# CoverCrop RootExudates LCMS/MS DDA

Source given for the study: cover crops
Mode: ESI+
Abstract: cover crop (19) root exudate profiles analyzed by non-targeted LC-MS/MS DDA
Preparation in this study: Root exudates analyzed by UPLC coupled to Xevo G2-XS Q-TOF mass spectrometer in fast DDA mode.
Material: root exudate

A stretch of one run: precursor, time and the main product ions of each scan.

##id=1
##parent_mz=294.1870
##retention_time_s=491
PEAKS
[286.736, 46] | [248.065, 69] |
[233.099, 54] | [225.103, 42] |
[211.082, 46] | [193.024, 42] |
[171.112, 40] | [166.143, 45] |
[133.071, 63] | [119.097, 100]

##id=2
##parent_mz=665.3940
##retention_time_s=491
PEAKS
[638.864, 59] | [620.880, 46] |
[584.076, 59] | [576.182, 43] |
[503.040, 43] | [496.232, 48] |
[456.259, 100] | [436.126, 54] |
[394.888, 87] | [389.729, 88]

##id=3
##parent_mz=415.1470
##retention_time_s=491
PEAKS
[370.224, 35] | [330.110, 44] |
[293.817, 43] | [291.219, 66] |
[273.147, 35] | [248.186, 39] |
[197.086, 45] | [181.053, 35] |
[119.088, 100] | [97.031, 49]

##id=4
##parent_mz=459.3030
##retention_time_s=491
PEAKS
[422.285, 33] | [418.276, 35] |
[396.065, 35] | [377.119, 53] |
[317.132, 34] | [302.136, 47] |
[215.136, 35] | [195.075, 100] |
[163.156, 33] | [91.053, 34]

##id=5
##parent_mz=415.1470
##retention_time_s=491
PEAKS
[370.279, 40] | [359.198, 50] |
[334.848, 100] | [300.221, 56] |
[267.148, 53] | [221.067, 66] |
[209.120, 40] | [189.941, 41] |
[143.096, 84] | [119.086, 54]

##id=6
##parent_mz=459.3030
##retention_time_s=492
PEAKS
[443.317, 92] | [441.291, 64] |
[414.295, 68] | [402.268, 66] |
[401.194, 74] | [342.212, 57] |
[269.193, 70] | [269.054, 100] |
[223.155, 77] | [165.098, 57]

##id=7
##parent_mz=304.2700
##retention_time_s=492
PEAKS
[213.251, 2] | [213.239, 5] |
[212.238, 75] | [92.059, 4] |
[91.054, 100] | [58.065, 3]

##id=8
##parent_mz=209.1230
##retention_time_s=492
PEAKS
[194.130, 70] | [194.109, 47] |
[179.103, 100] | [125.099, 43] |
[119.095, 42] | [109.068, 35] |
[96.098, 36] | [84.969, 33] |
[84.960, 63] | [79.060, 47]

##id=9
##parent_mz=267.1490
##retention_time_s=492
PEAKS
[253.122, 33] | [253.109, 33] |
[253.101, 29] | [226.081, 42] |
[223.129, 29] | [192.133, 43] |
[161.132, 100] | [148.076, 52] |
[133.100, 56] | [107.089, 29]

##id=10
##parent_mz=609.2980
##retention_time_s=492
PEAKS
[573.133, 93] | [530.817, 61] |
[498.290, 98] | [408.279, 100] |
[404.667, 63] | [377.257, 80] |
[353.080, 65] | [327.121, 65] |
[303.041, 63] | [225.117, 85]

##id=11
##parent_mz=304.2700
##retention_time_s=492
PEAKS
[213.242, 7] | [212.237, 73] |
[92.058, 5] | [91.054, 100] |
[58.065, 3]

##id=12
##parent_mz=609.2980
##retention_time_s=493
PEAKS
[580.288, 100] | [532.430, 57] |
[528.183, 59] | [523.168, 61] |
[492.280, 66] | [492.233, 61] |
[482.318, 68] | [475.335, 73] |
[446.406, 82] | [400.997, 70]

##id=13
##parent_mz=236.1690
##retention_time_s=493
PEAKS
[218.023, 48] | [209.211, 69] |
[205.088, 50] | [194.099, 61] |
[186.124, 48] | [123.087, 78] |
[120.968, 56] | [105.060, 48] |
[98.977, 54] | [91.051, 100]

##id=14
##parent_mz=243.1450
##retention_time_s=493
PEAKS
[243.142, 11] | [201.115, 9] |
[194.110, 15] | [193.085, 9] |
[162.103, 28] | [162.091, 100] |
[145.093, 14] | [128.064, 9] |
[105.039, 19] | [99.975, 12]

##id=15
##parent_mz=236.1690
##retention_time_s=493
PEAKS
[222.133, 60] | [221.128, 60] |
[221.118, 100] | [181.076, 59] |
[180.853, 53] | [149.033, 37] |
[121.112, 73] | [121.104, 69] |
[111.021, 85] | [108.964, 46]

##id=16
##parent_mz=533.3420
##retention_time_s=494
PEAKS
[515.758, 72] | [499.261, 60] |
[487.342, 100] | [484.705, 66] |
[474.162, 68] | [466.417, 62] |
[424.683, 88] | [388.258, 68] |
[317.140, 66] | [265.112, 70]

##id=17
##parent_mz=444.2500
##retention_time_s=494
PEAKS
[399.280, 6] | [398.270, 100] |
[328.195, 6] | [318.205, 7] |
[317.196, 6] | [316.186, 13] |
[302.177, 8] | [245.147, 9] |
[142.049, 11] | [123.120, 7]

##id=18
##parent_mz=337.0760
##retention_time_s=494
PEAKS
[320.182, 41] | [291.208, 56] |
[255.846, 52] | [237.090, 45] |
[227.088, 56] | [178.103, 52] |
[160.999, 38] | [143.091, 38] |
[136.053, 95] | [107.055, 100]

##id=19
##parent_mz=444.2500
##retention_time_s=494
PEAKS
[398.271, 100] | [316.188, 14] |
[302.173, 12] | [260.180, 11] |
[250.159, 15] | [173.130, 13] |
[142.045, 11] | [124.039, 14] |
[123.118, 11] | [121.104, 13]

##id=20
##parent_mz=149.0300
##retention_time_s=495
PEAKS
[106.038, 4] | [105.033, 83] |
[92.059, 4] | [91.063, 4] |
[78.042, 10] | [77.045, 19] |
[77.039, 100]

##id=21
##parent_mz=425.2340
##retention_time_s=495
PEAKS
[425.236, 100] | [408.267, 52] |
[385.256, 29] | [352.246, 41] |
[341.246, 31] | [307.201, 43] |
[296.889, 47] | [223.145, 31] |
[141.936, 38] | [130.990, 31]

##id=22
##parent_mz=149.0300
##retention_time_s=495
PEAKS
[107.088, 2] | [106.036, 5] |
[105.041, 24] | [105.034, 85] |
[77.038, 100] | [51.026, 3]

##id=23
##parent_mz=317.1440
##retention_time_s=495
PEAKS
[300.275, 25] | [300.264, 27] |
[299.165, 15] | [261.108, 100] |
[243.221, 13] | [235.235, 10] |
[215.072, 11] | [179.025, 12] |
[173.140, 13] | [113.000, 10]

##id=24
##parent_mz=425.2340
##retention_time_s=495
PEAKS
[425.237, 67] | [343.329, 29] |
[313.807, 31] | [288.176, 40] |
[286.255, 34] | [254.255, 27] |
[203.995, 60] | [194.131, 30] |
[122.046, 100] | [103.076, 49]

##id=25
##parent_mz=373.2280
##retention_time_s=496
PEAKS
[358.724, 76] | [356.331, 53] |
[356.195, 71] | [332.139, 55] |
[315.202, 57] | [266.997, 100] |
[246.164, 47] | [190.145, 57] |
[171.020, 48] | [149.068, 52]

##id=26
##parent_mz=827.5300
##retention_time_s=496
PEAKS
[827.533, 100] | [812.931, 5] |
[810.349, 4] | [807.330, 6] |
[771.039, 3] | [740.722, 3] |
[672.916, 3] | [667.378, 12] |
[593.932, 3] | [545.062, 3]

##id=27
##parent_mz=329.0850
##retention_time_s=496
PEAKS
[312.279, 50] | [312.265, 84] |
[289.151, 49] | [191.105, 51] |
[164.121, 33] | [163.113, 100] |
[147.119, 30] | [119.086, 44] |
[107.090, 62] | [105.069, 28]

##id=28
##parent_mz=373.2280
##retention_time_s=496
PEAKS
[333.210, 85] | [332.230, 60] |
[329.271, 65] | [313.197, 73] |
[302.150, 98] | [273.118, 65] |
[264.141, 75] | [244.129, 73] |
[149.058, 100] | [79.059, 62]

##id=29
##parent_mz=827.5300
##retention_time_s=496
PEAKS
[827.538, 100] | [758.025, 2] |
[693.702, 3] | [625.973, 2] |
[549.199, 3] | [484.993, 2] |
[471.163, 2] | [462.016, 3] |
[411.875, 2] | [97.040, 2]

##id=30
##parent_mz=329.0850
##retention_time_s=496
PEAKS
[312.268, 100] | [289.158, 43] |
[272.972, 40] | [251.128, 49] |
[228.141, 57] | [225.161, 75] |
[193.910, 49] | [191.111, 67] |
[175.122, 43] | [163.113, 60]

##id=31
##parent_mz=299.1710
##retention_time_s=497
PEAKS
[254.195, 31] | [253.193, 100] |
[211.149, 28] | [183.115, 23] |
[169.104, 20] | [159.116, 36] |
[155.087, 64] | [141.067, 24] |
[133.107, 20] | [133.099, 22]

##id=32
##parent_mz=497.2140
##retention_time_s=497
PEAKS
[399.218, 5] | [397.184, 8] |
[311.152, 5] | [309.133, 7] |
[211.088, 8] | [210.087, 100] |
[209.083, 6] | [123.042, 9] |
[110.039, 13] | [110.032, 12]

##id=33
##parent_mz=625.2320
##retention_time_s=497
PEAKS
[608.333, 16] | [540.207, 18] |
[539.221, 60] | [539.192, 11] |
[453.178, 45] | [453.163, 19] |
[436.186, 11] | [368.143, 30] |
[367.136, 100] | [281.096, 16]

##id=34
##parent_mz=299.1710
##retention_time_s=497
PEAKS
[253.195, 100] | [212.163, 22] |
[211.159, 18] | [211.146, 52] |
[173.132, 21] | [169.098, 45] |
[159.116, 77] | [155.099, 18] |
[155.086, 79] | [141.068, 17]

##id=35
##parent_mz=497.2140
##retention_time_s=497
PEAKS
[397.190, 6] | [311.151, 10] |
[309.144, 2] | [309.131, 10] |
[211.099, 6] | [211.090, 11] |
[210.087, 100] | [123.049, 3] |
[123.040, 8] | [110.034, 15]

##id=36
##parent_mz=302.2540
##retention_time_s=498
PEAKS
[302.258, 88] | [284.238, 86] |
[262.247, 84] | [221.150, 65] |
[218.198, 90] | [214.114, 59] |
[187.134, 57] | [175.140, 100] |
[175.080, 65] | [174.129, 83]

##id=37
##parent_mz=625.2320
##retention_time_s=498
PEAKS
[540.222, 17] | [539.212, 84] |
[539.194, 29] | [501.357, 17] |
[453.173, 100] | [453.161, 35] |
[422.240, 16] | [367.137, 97] |
[281.097, 20] | [195.069, 29]

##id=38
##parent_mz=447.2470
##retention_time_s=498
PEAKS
[411.315, 74] | [401.239, 100] |
[393.289, 83] | [369.164, 47] |
[337.116, 56] | [315.214, 53] |
[302.212, 50] | [290.184, 46] |
[273.137, 67] | [235.079, 53]

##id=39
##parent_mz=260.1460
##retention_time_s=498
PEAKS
[218.113, 29] | [214.126, 30] |
[202.058, 29] | [177.070, 36] |
[159.082, 39] | [136.933, 80] |
[119.092, 100] | [97.101, 40] |
[92.056, 30] | [57.065, 33]

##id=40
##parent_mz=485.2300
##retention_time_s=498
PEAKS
[375.199, 27] | [304.201, 27] |
[287.201, 27] | [256.902, 27] |
[241.163, 33] | [235.127, 27] |
[213.046, 27] | [182.130, 100] |
[166.125, 28] | [162.139, 35]

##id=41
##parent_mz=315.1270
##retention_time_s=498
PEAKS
[298.252, 43] | [214.968, 26] |
[213.133, 42] | [205.121, 27] |
[171.081, 35] | [163.113, 100] |
[161.109, 40] | [149.093, 26] |
[107.097, 52] | [93.072, 42]

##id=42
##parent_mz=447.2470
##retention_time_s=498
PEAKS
[409.263, 100] | [398.851, 83] |
[364.143, 50] | [359.257, 68] |
[324.165, 82] | [317.233, 52] |
[293.107, 73] | [280.111, 50] |
[179.000, 70] | [138.113, 80]

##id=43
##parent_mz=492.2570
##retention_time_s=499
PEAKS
[383.214, 14] | [383.187, 14] |
[352.200, 29] | [352.178, 30] |
[351.180, 100] | [323.183, 50] |
[319.151, 70] | [291.165, 19] |
[291.154, 17] | [263.165, 25]

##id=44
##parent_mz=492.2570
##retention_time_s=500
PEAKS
[452.270, 23] | [446.221, 19] |
[352.188, 25] | [351.178, 80] |
[323.197, 23] | [323.180, 32] |
[319.160, 100] | [291.154, 23] |
[273.146, 23] | [259.135, 20]

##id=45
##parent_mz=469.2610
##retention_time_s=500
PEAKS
[469.254, 100] | [344.039, 43] |
[305.143, 43] | [305.111, 41] |
[204.086, 57] | [198.998, 50] |
[189.051, 27] | [169.072, 37] |
[155.090, 41] | [114.129, 34]

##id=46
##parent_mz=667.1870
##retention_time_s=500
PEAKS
[638.841, 55] | [627.290, 47] |
[590.293, 100] | [575.121, 51] |
[507.269, 66] | [472.164, 44] |
[453.139, 43] | [421.154, 64] |
[265.120, 60] | [265.107, 87]

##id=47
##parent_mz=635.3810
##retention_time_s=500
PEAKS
[612.654, 48] | [589.155, 42] |
[563.375, 47] | [485.279, 100] |
[485.229, 35] | [368.400, 60] |
[336.677, 29] | [196.081, 46] |
[140.073, 44] | [64.982, 41]

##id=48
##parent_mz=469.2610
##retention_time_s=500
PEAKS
[451.233, 53] | [423.230, 67] |
[405.138, 50] | [387.115, 59] |
[368.958, 48] | [340.215, 98] |
[315.063, 84] | [185.091, 52] |
[142.066, 53] | [135.125, 100]

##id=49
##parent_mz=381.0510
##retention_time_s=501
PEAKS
[363.269, 6] | [362.197, 5] |
[341.245, 6] | [341.216, 6] |
[320.229, 4] | [173.090, 4] |
[173.074, 14] | [172.065, 4] |
[171.065, 100] | [125.026, 4]

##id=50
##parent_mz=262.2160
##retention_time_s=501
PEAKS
[262.214, 100] | [245.139, 19] |
[233.087, 28] | [191.182, 22] |
[133.100, 17] | [120.083, 21] |
[116.050, 18] | [115.063, 28] |
[106.062, 31] | [95.081, 18]

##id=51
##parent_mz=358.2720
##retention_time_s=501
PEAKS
[340.300, 45] | [303.271, 20] |
[303.248, 22] | [302.254, 100] |
[299.175, 25] | [271.216, 19] |
[219.169, 25] | [155.046, 27] |
[119.090, 25] | [86.097, 21]

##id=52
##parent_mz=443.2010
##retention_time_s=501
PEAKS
[319.153, 43] | [291.170, 45] |
[291.157, 32] | [273.142, 31] |
[263.159, 44] | [259.131, 29] |
[241.126, 47] | [235.172, 32] |
[231.139, 100] | [168.932, 36]

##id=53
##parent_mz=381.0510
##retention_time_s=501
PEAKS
[341.199, 12] | [299.214, 12] |
[240.193, 10] | [221.072, 11] |
[179.116, 14] | [173.084, 15] |
[172.066, 12] | [171.067, 100] |
[171.057, 42] | [144.060, 13]

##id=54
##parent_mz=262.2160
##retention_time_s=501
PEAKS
[262.214, 100] | [247.066, 38] |
[247.051, 40] | [203.142, 48] |
[191.172, 19] | [178.158, 32] |
[152.118, 20] | [150.131, 29] |
[115.060, 25] | [97.068, 26]

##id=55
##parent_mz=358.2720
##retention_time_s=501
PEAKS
[341.301, 100] | [340.307, 45] |
[315.203, 50] | [302.250, 42] |
[302.240, 60] | [299.172, 36] |
[246.179, 34] | [123.075, 30] |
[92.062, 52] | [86.097, 45]

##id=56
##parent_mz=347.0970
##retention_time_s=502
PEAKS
[330.189, 67] | [307.155, 90] |
[289.166, 90] | [277.192, 100] |
[275.166, 71] | [264.195, 64] |
[244.152, 62] | [223.146, 62] |
[223.031, 64] | [202.067, 67]

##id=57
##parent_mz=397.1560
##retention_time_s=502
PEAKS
[342.135, 19] | [341.123, 69] |
[319.324, 25] | [295.118, 62] |
[285.067, 25] | [281.102, 100] |
[267.118, 30] | [249.147, 18] |
[207.066, 16] | [124.120, 37]

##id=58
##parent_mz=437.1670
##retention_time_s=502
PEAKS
[396.774, 46] | [355.286, 49] |
[355.124, 99] | [344.116, 87] |
[309.991, 58] | [303.112, 100] |
[263.105, 45] | [206.995, 45] |
[164.038, 74] | [155.097, 45]

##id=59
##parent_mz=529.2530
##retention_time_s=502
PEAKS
[520.267, 60] | [489.281, 53] |
[489.227, 100] | [448.012, 54] |
[369.171, 60] | [343.135, 53] |
[320.102, 54] | [306.216, 98] |
[177.067, 79] | [171.112, 54]

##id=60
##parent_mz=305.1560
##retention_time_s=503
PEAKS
[288.192, 7] | [223.109, 79] |
[196.096, 6] | [195.113, 16] |
[180.101, 9] | [141.030, 100] |
[140.013, 6] | [116.053, 7] |
[113.035, 95] | [83.087, 7]
